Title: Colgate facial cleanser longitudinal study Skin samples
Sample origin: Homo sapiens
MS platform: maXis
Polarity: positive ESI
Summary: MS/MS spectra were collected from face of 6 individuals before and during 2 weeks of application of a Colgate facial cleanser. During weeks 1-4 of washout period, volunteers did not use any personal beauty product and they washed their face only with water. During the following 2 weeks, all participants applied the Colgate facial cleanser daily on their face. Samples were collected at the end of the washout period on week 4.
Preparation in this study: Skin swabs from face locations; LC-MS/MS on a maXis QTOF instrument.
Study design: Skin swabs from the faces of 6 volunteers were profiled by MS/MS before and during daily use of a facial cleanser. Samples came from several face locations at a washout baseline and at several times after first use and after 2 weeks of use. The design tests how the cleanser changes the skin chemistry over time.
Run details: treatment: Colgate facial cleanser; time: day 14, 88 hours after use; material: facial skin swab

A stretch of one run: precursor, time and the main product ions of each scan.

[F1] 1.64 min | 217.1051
[(135.122,119), (177.987,166), (183.007,203), (183.101,474), (217.106,1000)]

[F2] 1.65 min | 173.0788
[(97.070,174), (113.058,131), (128.989,55), (150.016,213), (154.090,81), (162.005,65), (173.076,1000)]

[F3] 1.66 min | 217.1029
[(125.058,947), (131.068,707), (140.973,667), (147.989,1000), (194.942,933)]

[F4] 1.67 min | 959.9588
[(194.901,184), (269.059,70), (279.922,150), (357.910,169), (415.171,94), (508.666,152), (582.937,111), (596.808,41), (657.982,152), (667.326,63), (715.976,92), (722.601,51), (762.819,60), (877.589,65), (883.038,82), (898.297,97), (957.987,1000), (959.971,307)]

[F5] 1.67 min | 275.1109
[(107.069,103), (144.079,57), (155.074,74), (175.028,60), (251.011,88), (256.223,83), (257.150,73), (259.106,73), (273.141,122), (275.111,1000)]

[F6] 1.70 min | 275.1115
[(93.029,186), (153.057,183), (159.087,136), (173.124,199), (210.954,224), (223.138,133), (239.138,125), (259.221,89), (275.108,1000)]

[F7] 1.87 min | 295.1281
[(166.085,764), (167.091,168), (167.116,177), (182.077,150), (186.089,165), (196.168,245), (203.077,225), (233.095,150), (234.069,147), (235.099,192), (237.224,270), (247.971,144), (252.960,123), (255.226,249), (278.221,126), (293.135,102), (293.200,66), (295.132,1000)]

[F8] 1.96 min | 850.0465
[(210.932,29), (227.915,47), (228.917,43), (245.943,45), (250.925,27), (282.067,27), (317.945,45), (359.944,40), (451.943,42), (451.991,42), (539.205,27), (563.971,41), (635.973,32), (675.977,132), (808.004,1000), (809.005,172), (809.994,32), (850.049,472)]

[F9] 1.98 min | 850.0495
[(245.944,72), (246.924,39), (319.924,49), (337.951,36), (376.896,37), (437.961,37), (495.941,40), (523.963,34), (544.959,43), (563.964,84), (616.957,34), (675.984,174), (695.975,38), (807.999,1000), (809.018,173), (810.015,67), (848.069,48), (850.044,240)]

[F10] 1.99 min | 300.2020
[(105.080,52), (127.112,217), (129.060,230), (133.088,213), (175.001,165), (177.113,296), (239.147,156), (239.226,170), (241.858,104), (250.151,83), (258.256,226), (259.006,161), (265.105,287), (265.171,322), (271.266,183), (283.170,1000), (284.178,504)]

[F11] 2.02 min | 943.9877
[(219.029,33), (306.068,37), (328.178,51), (354.142,77), (357.857,45), (365.774,66), (445.108,45), (485.971,33), (543.960,44), (630.896,47), (682.854,32), (701.252,47), (707.151,51), (756.493,34), (883.193,36), (901.977,39), (903.429,42), (943.989,1000)]

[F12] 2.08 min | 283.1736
[(107.068,125), (133.086,344), (177.115,236), (195.119,72), (205.190,92), (213.189,182), (229.115,123), (237.223,156), (239.155,109), (243.243,340), (245.227,115), (246.160,72), (248.246,121), (260.083,57), (263.222,47), (265.141,61), (265.182,119), (283.170,1000)]

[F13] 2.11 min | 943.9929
[(249.094,53), (281.962,68), (305.155,71), (320.956,90), (346.103,110), (372.088,76), (458.898,53), (616.146,79), (619.925,68), (660.754,51), (685.926,75), (747.966,68), (822.016,65), (866.902,66), (880.597,51), (901.992,61), (925.201,60), (943.991,1000)]

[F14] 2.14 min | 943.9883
[(181.084,76), (256.122,82), (338.093,103), (491.265,68), (665.042,98), (705.062,39), (710.942,60), (715.274,27), (719.081,51), (723.201,45), (782.730,48), (788.021,37), (847.420,57), (897.150,45), (907.863,49), (940.988,46), (943.988,1000)]

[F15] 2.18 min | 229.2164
[(89.063,241), (117.094,191), (138.880,65), (170.115,219), (184.091,155), (211.202,50), (229.220,1000)]

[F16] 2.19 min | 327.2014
[(98.987,181), (120.080,126), (133.087,198), (153.059,135), (163.107,149), (180.120,114), (185.081,114), (237.017,107), (239.151,145), (282.115,103), (283.175,242), (302.047,114), (302.144,149), (303.184,130), (303.287,95), (311.165,194), (325.166,114), (327.203,1000)]

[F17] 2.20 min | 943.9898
[(206.143,91), (263.950,60), (315.082,104), (341.241,35), (351.223,70), (410.203,65), (432.729,37), (467.110,37), (556.240,46), (619.118,73), (662.123,42), (742.285,37), (788.083,45), (808.203,100), (877.487,46), (930.053,26), (930.086,42), (943.993,1000)]

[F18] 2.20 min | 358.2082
[(89.058,171), (126.138,171), (131.071,153), (163.074,566), (177.110,169), (181.065,161), (182.032,218), (208.094,146), (229.143,153), (235.120,197), (236.123,146), (240.128,174), (275.160,153), (279.124,166), (281.133,312), (327.182,153), (335.213,146), (341.178,1000)]

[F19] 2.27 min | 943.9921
[(119.996,31), (223.944,31), (342.912,74), (367.983,38), (462.168,93), (480.510,33), (582.813,48), (621.209,96), (687.314,89), (690.281,70), (704.187,74), (786.263,53), (869.923,38), (901.989,53), (922.014,76), (925.516,24), (942.419,29), (943.985,1000)]

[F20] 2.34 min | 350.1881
[(167.069,442), (172.130,628), (173.118,686), (175.094,326), (176.099,628), (183.062,558), (235.094,570), (251.210,1000), (261.159,605), (267.097,663), (275.139,558), (297.118,314), (298.152,454), (308.860,663), (327.153,768), (333.205,640)]

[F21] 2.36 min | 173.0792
[(150.013,357), (173.078,1000)]

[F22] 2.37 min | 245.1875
[(86.097,173), (126.095,41), (132.102,52), (197.135,118), (198.126,52), (210.114,178), (220.000,112), (245.188,1000)]

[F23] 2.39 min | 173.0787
[(145.099,130), (155.074,105), (155.106,151), (156.100,76), (173.081,1000)]

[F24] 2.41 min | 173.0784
[(132.001,135), (143.995,108), (144.959,65), (163.987,119), (173.079,1000)]

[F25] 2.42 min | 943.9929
[(173.090,124), (221.056,53), (257.141,64), (315.089,64), (326.240,48), (373.081,47), (374.162,49), (409.182,60), (498.009,50), (509.896,48), (521.145,53), (573.040,50), (630.046,58), (678.966,53), (691.389,52), (823.836,75), (901.992,49), (943.993,1000)]

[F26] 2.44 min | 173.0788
[(113.059,264), (128.108,249), (173.078,1000)]

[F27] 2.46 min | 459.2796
[(89.061,323), (131.072,172), (133.083,343), (135.100,104), (149.061,126), (177.114,407), (191.100,101), (221.127,139), (253.091,116), (263.123,118), (287.134,113), (294.062,118), (300.194,99), (411.176,134), (413.242,98), (415.255,161), (445.265,108), (459.286,1000)]

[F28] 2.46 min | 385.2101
[(89.059,62), (103.036,92), (129.050,51), (133.091,105), (159.086,50), (175.100,61), (176.107,47), (177.111,160), (179.115,42), (195.046,51), (216.017,61), (235.119,88), (243.193,52), (283.177,41), (339.211,69), (366.094,42), (371.227,1000), (385.208,269)]

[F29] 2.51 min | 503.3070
[(133.085,579), (177.113,604), (204.107,156), (207.096,146), (255.107,277), (269.123,152), (281.118,159), (282.138,180), (283.173,183), (309.192,152), (313.205,177), (325.083,183), (349.202,156), (371.226,393), (437.247,183), (461.336,156), (487.079,152), (503.311,1000)]

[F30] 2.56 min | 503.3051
[(131.066,266), (133.085,1000), (159.097,224), (177.116,895), (196.113,266), (221.136,699), (226.096,208), (257.139,201), (278.097,417), (281.994,282), (283.167,243), (302.037,216), (309.187,205), (371.229,247), (397.255,278), (437.236,286), (478.104,197), (489.276,289)]

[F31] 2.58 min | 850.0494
[(236.959,32), (299.939,84), (348.974,47), (431.962,34), (453.961,31), (460.986,32), (523.951,42), (543.958,43), (552.005,43), (583.984,32), (639.532,34), (655.985,73), (675.984,136), (676.984,38), (808.008,1000), (809.000,73), (810.014,50), (850.059,242)]

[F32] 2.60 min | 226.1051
[(95.049,163), (95.084,159), (107.084,133), (115.075,119), (153.128,133), (154.940,105), (189.153,119), (191.106,117), (207.054,147), (208.016,48), (209.188,135), (226.104,1000)]

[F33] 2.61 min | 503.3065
[(89.061,1000), (133.082,532), (137.055,270), (175.097,546), (177.115,503), (197.120,242), (213.041,256), (223.888,319), (226.109,406), (242.109,290), (259.066,246), (265.164,454), (279.123,425), (283.157,372), (327.136,309), (385.257,348), (415.255,256), (459.268,246)]

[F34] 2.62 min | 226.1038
[(85.099,160), (93.067,99), (123.118,128), (125.133,111), (147.119,99), (156.072,214), (163.098,52), (177.162,128), (189.014,106), (198.113,113), (207.168,138), (208.146,182), (209.085,118), (209.114,138), (209.188,512), (226.103,1000)]

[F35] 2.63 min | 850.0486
[(167.038,44), (299.924,75), (319.931,55), (340.934,73), (359.949,73), (360.955,44), (396.014,44), (398.128,61), (451.959,45), (471.954,70), (543.962,70), (589.213,41), (605.223,42), (655.976,98), (675.983,195), (808.005,1000), (809.017,288), (850.061,333)]

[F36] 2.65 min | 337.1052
[(113.062,88), (129.089,111), (139.050,96), (141.166,73), (151.101,117), (170.983,79), (249.045,47), (254.142,75), (279.174,88), (281.187,121), (291.096,79), (299.208,88), (311.188,168), (313.127,34), (317.208,61), (321.126,28), (335.183,54), (337.108,1000)]

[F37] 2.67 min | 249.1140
[(115.072,148), (157.050,181), (159.078,194), (159.119,120), (179.107,105), (189.044,78), (195.103,97), (203.069,153), (205.079,87), (206.042,89), (207.067,107), (215.129,103), (218.096,163), (225.177,165), (227.108,165), (233.070,130), (249.116,1000)]

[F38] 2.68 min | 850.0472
[(227.928,50), (247.939,40), (248.918,51), (320.918,44), (347.036,39), (391.928,44), (451.940,41), (471.961,106), (543.963,57), (563.959,86), (605.207,55), (625.968,39), (675.972,150), (676.980,37), (807.998,1000), (808.105,48), (808.995,251), (850.040,454)]

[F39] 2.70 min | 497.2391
[(175.120,28), (181.054,15), (234.071,23), (251.002,16), (253.086,19), (264.169,14), (303.205,14), (311.217,41), (317.206,20), (337.108,15), (363.155,16), (437.238,204), (438.247,41), (448.507,16), (458.404,16), (479.216,15), (495.240,1000), (497.238,201)]

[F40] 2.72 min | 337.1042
[(97.028,92), (133.087,72), (166.087,75), (181.049,57), (205.167,67), (219.214,70), (223.106,95), (249.115,58), (260.084,59), (265.252,64), (271.215,64), (273.149,82), (274.111,60), (299.210,107), (300.220,76), (317.208,63), (320.292,74), (337.108,1000)]

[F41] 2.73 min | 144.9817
[(86.939,122), (103.952,63), (121.965,1000), (122.083,30), (144.981,950)]

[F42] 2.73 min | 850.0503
[(268.124,43), (297.927,40), (320.909,47), (359.950,82), (405.016,39), (422.223,41), (432.948,51), (523.612,41), (543.958,62), (563.966,110), (584.124,46), (655.976,68), (675.988,164), (692.983,42), (808.007,1000), (809.013,163), (810.008,49), (850.046,553)]

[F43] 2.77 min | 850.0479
[(175.990,41), (236.962,70), (317.934,34), (338.941,36), (344.930,49), (431.947,51), (471.953,52), (533.959,35), (536.134,36), (563.964,88), (583.979,58), (611.029,35), (675.985,149), (808.004,1000), (808.329,36), (809.004,231), (810.024,44), (850.052,265)]

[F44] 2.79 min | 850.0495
[(172.995,46), (227.923,71), (228.909,45), (253.144,64), (299.929,109), (317.929,52), (319.936,59), (328.970,74), (359.945,54), (431.956,47), (451.976,81), (523.955,68), (583.984,59), (655.975,48), (675.971,158), (807.997,1000), (809.001,301), (850.049,480)]

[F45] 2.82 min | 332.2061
[(107.053,213), (149.057,612), (150.067,184), (173.094,201), (183.100,192), (204.145,187), (216.125,359), (221.153,303), (227.198,181), (230.137,254), (287.121,230), (291.101,187), (294.170,175), (296.182,525), (314.192,499), (330.197,213), (330.233,187), (332.206,1000)]

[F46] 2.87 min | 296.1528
[(87.100,643), (93.073,635), (121.040,452), (141.091,574), (157.129,669), (161.048,782), (163.115,722), (175.145,504), (181.047,443), (185.135,452), (198.018,469), (221.160,1000), (235.093,661), (237.220,669), (239.236,756), (263.238,739), (272.051,530), (275.108,426)]

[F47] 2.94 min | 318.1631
[(89.058,1000), (117.095,437), (131.070,487), (167.073,462), (171.034,605), (175.107,428), (177.117,546), (185.078,588), (194.125,395), (198.083,336), (210.873,428), (221.131,311), (239.095,454), (277.089,420), (281.132,344), (298.093,555), (303.235,344), (318.162,773)]

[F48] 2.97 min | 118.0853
[(95.020,153), (118.086,1000)]

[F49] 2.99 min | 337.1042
[(89.060,65), (99.044,112), (107.074,68), (133.093,95), (163.098,68), (167.068,47), (217.138,56), (223.093,52), (233.065,80), (251.073,61), (279.099,59), (295.178,56), (301.210,63), (319.053,52), (322.193,78), (335.214,78), (335.267,52), (337.105,1000)]

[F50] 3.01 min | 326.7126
[(87.048,192), (89.058,1000), (129.051,115), (133.086,390), (155.097,209), (174.997,140), (177.113,319), (203.052,123), (211.079,119), (214.194,117), (267.271,177), (279.241,161), (283.163,127), (309.105,169), (309.202,127), (310.111,115), (325.164,150), (325.191,255)]

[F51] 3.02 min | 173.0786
[(88.012,192), (137.088,112), (167.956,181), (173.078,1000)]

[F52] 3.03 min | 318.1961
[(89.057,326), (133.084,1000), (149.056,281), (150.069,160), (165.008,163), (175.100,233), (177.109,396), (178.121,263), (214.102,154), (221.030,190), (221.131,154), (227.122,148), (259.169,202), (271.150,184), (273.152,148), (283.140,290), (293.020,178), (316.172,157)]

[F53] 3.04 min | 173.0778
[(131.931,42), (132.012,280), (137.060,254), (150.014,508), (155.091,159), (165.989,125), (167.952,95), (173.079,1000)]

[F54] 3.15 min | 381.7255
[(103.039,441), (103.073,688), (134.092,450), (177.111,1000), (182.027,450), (199.171,450), (209.074,597), (231.094,560), (232.128,615), (267.121,523), (268.134,799), (283.144,597), (291.189,588), (296.676,652), (308.195,431), (321.185,495), (329.206,633), (330.189,477)]

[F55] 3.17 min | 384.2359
[(88.049,19), (123.110,19), (133.084,96), (135.072,18), (155.097,30), (164.071,25), (175.099,28), (177.107,26), (221.136,19), (267.176,19), (285.275,21), (307.192,26), (308.190,22), (309.202,24), (325.101,20), (335.169,28), (382.221,292), (384.234,1000)]

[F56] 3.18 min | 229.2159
[(97.064,182), (101.067,223), (143.104,208), (146.965,223), (149.056,157), (171.077,208), (186.148,365), (187.164,208), (188.200,95), (229.213,1000)]

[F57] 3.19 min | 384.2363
[(89.063,264), (90.060,50), (99.084,37), (133.086,368), (134.087,38), (146.094,43), (177.110,239), (199.127,47), (221.143,81), (259.099,39), (283.069,38), (308.112,49), (309.197,52), (336.233,36), (352.161,44), (360.249,39), (382.219,598), (384.235,1000)]

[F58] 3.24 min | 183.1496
[(97.969,78), (100.899,62), (141.946,57), (142.956,51), (156.139,806), (157.140,63), (159.969,304), (176.986,68), (177.977,95), (183.151,1000)]

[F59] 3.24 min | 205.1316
[(178.121,157), (205.132,1000)]

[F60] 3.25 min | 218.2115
[(87.046,161), (151.150,153), (155.149,122), (166.980,192), (183.097,211), (201.051,197), (211.208,181), (218.215,1000)]

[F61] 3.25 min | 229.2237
[(85.101,133), (107.147,133), (109.098,104), (109.974,166), (149.061,130), (173.118,175), (184.170,1000), (185.178,204), (211.093,168), (213.112,85)]

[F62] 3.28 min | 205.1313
[(91.056,122), (94.069,131), (178.121,214), (179.123,91), (185.131,162), (196.977,106), (205.133,1000)]

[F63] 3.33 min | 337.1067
[(133.082,50), (151.093,44), (157.112,77), (172.098,99), (172.138,52), (197.124,87), (229.018,42), (237.106,52), (244.184,73), (255.025,36), (269.133,33), (300.209,51), (303.185,30), (331.223,82), (335.153,110), (335.196,42), (337.107,1000)]

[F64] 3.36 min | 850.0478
[(227.922,35), (236.961,48), (247.933,37), (317.941,64), (319.941,51), (333.062,38), (407.087,42), (431.945,37), (451.962,63), (471.960,36), (543.957,79), (563.956,56), (655.972,55), (675.985,124), (808.001,1000), (809.011,148), (810.004,78), (850.057,198)]

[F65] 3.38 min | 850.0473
[(175.993,53), (228.905,46), (236.959,56), (245.939,55), (265.050,49), (307.975,44), (324.202,43), (364.061,43), (471.960,59), (523.960,50), (655.985,91), (675.994,121), (677.007,60), (693.993,43), (807.997,1000), (808.989,97), (810.011,50), (850.059,445)]

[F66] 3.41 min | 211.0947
[(153.125,139), (175.092,144), (187.023,176), (195.125,239), (211.092,1000)]

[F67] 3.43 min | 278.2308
[(101.058,22), (125.101,27), (133.050,24), (143.121,27), (149.021,62), (173.046,36), (186.186,55), (203.142,26), (214.161,48), (218.111,22), (230.213,27), (231.222,32), (232.167,107), (233.139,25), (233.184,21), (234.987,19), (237.090,40), (278.232,1000)]

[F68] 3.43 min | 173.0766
[(109.098,108), (115.028,39), (144.000,183), (150.014,43), (173.078,1000)]

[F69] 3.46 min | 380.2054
[(120.081,82), (163.082,90), (177.092,120), (183.094,85), (185.115,105), (207.096,77), (245.028,135), (275.257,84), (301.168,95), (331.062,87), (334.180,110), (355.200,99), (356.184,89), (356.219,117), (362.157,77), (362.191,395), (364.206,166), (380.207,1000)]

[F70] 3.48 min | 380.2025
[(136.015,149), (176.013,125), (232.075,128), (233.134,108), (277.102,195), (295.145,146), (296.203,114), (300.227,157), (313.146,128), (333.160,155), (333.192,131), (345.210,216), (349.236,125), (362.193,213), (362.255,122), (364.207,233), (378.339,181), (380.203,1000)]

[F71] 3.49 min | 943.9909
[(159.125,175), (179.103,113), (191.098,107), (229.126,111), (234.154,165), (271.093,121), (301.181,97), (359.227,111), (367.227,135), (425.197,101), (437.265,137), (447.167,127), (546.142,123), (580.268,97), (697.742,107), (902.013,117), (938.464,115), (943.988,1000)]

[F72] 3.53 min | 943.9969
[(119.087,92), (177.086,135), (193.131,108), (195.103,106), (197.117,79), (201.135,87), (207.119,84), (247.928,79), (253.166,109), (333.161,76), (334.111,86), (353.125,78), (417.143,87), (564.333,81), (677.176,78), (791.278,81), (913.424,79), (943.987,1000)]

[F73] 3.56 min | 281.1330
[(109.061,137), (139.071,76), (149.017,40), (154.983,92), (155.138,80), (223.126,436), (234.003,125), (241.216,130), (241.950,62), (245.228,82), (255.068,80), (258.166,102), (259.121,102), (263.151,90), (265.247,106), (277.074,100), (279.154,96), (281.136,1000)]

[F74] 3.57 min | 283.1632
[(97.097,193), (121.103,89), (139.119,131), (171.148,103), (198.107,129), (203.073,95), (205.201,181), (223.131,1000), (225.220,95), (243.239,256), (247.231,119), (250.148,145), (251.092,117), (261.239,129), (263.033,97), (265.188,107), (267.265,109), (281.212,121)]
